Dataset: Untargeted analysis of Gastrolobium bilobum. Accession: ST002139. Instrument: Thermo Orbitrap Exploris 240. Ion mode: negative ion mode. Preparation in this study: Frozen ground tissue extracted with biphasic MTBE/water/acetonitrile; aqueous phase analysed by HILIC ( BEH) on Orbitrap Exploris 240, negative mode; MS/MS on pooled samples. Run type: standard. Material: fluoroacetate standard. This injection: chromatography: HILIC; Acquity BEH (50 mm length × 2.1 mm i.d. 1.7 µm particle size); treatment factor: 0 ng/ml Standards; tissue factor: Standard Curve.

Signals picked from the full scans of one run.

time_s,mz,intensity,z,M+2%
160,226.927,3.9e4,-,-
160,128.878,1.1e5,-,-
160,176.960,4.5e4,-,-
160,324.880,3.3e4,-,-
160,176.952,3.1e4,-,-
160,215.868,2.7e4,-,-
160,180.894,2.8e4,-,-
160,239.903,4.1e4,-,-
160,138.907,1.1e5,-,-
160,191.946,5.3e4,-,-
161,79.018,4.7e4,-,-
161,205.923,4.0e4,-,-
161,305.918,3.5e4,-,-
161,524.849,3.3e4,-,-
161,112.999,2.9e4,-,-
161,451.847,2.6e4,-,-
161,570.776,2.5e4,-,-
161,82.972,4.1e4,-,-
161,335.891,2.6e4,-,-
161,160.038,3.6e4,-,-
161,121.039,3.5e4,-,-
161,196.894,3.2e4,-,-
161,182.860,2.9e4,-,-
161,100.905,6.6e4,-,-
161,378.918,4.6e4,-,-
161,192.890,3.4e4,-,-
161,337.876,4.8e4,-,-
161,96.020,3.5e4,-,-
161,192.933,2.9e4,-,-
162,100.905,6.0e4,-,-
162,388.874,2.5e5,1,-
162,387.842,3.3e4,-,-
162,310.931,1.0e5,-,-
162,68.996,8.0e4,-,-
162,80.002,5.4e4,-,-
162,147.019,3.2e4,-,-
162,492.832,4.7e4,-,-
162,203.074,3.5e4,-,-
162,160.038,2.6e4,-,-
162,362.874,2.6e4,-,-
162,508.805,3.2e4,-,-
162,96.020,3.1e4,-,-
162,186.888,2.5e4,-,-
163,384.846,3.2e4,-,-
163,192.890,3.1e4,-,-
163,100.905,7.7e4,-,-
163,135.042,4.3e4,-,-
163,346.979,3.1e4,-,-
163,161.894,2.5e4,-,-
163,456.861,9.5e4,-,-
163,344.979,3.6e4,-,-
163,192.933,2.4e4,-,-
163,188.894,3.0e4,-,-
164,378.845,3.1e4,-,-
164,87.009,9.5e4,-,-
164,68.996,7.0e4,-,-
164,207.931,3.6e4,-,-
164,524.849,3.4e4,-,-
164,247.960,3.2e4,-,-
164,178.865,5.3e4,-,-
164,155.897,4.6e4,-,-
164,210.884,3.1e4,-,-
164,226.801,3.9e4,-,-
164,192.890,3.3e4,-,-
165,250.884,3.0e4,-,-
165,100.905,5.2e4,-,-
165,335.891,4.3e4,-,-
165,82.029,3.6e4,-,-
165,394.840,2.6e4,-,-
165,191.855,2.7e4,-,-
165,79.017,3.4e4,-,-
165,157.872,4.2e4,-,-
166,102.902,3.3e4,-,-
166,187.889,3.1e4,-,-
166,466.816,1.6e5,-,-
166,136.872,3.0e4,-,-
166,232.952,2.4e4,-,-
166,362.875,3.2e4,-,-
166,180.968,2.5e4,-,-
166,227.059,6.3e4,-,-
166,100.905,5.8e4,-,-
166,79.018,5.4e4,-,-
166,96.020,3.9e4,-,-
167,100.905,7.3e4,-,-
167,183.003,2.7e4,-,-
167,75.009,1.2e5,-,-
167,188.894,3.2e4,-,-
167,182.980,7.3e4,-,-
167,180.862,6.2e4,-,-
167,508.805,3.2e4,-,-
167,384.846,4.0e4,-,-
167,164.928,2.5e4,-,-
167,93.021,1.4e5,-,-
167,227.055,6.5e4,-,-
167,100.905,5.7e4,-,-
167,187.942,4.1e4,-,-
167,134.875,3.4e4,-,-
167,239.903,3.4e4,-,-
168,191.946,3.5e4,-,-
168,233.931,2.4e4,-,-
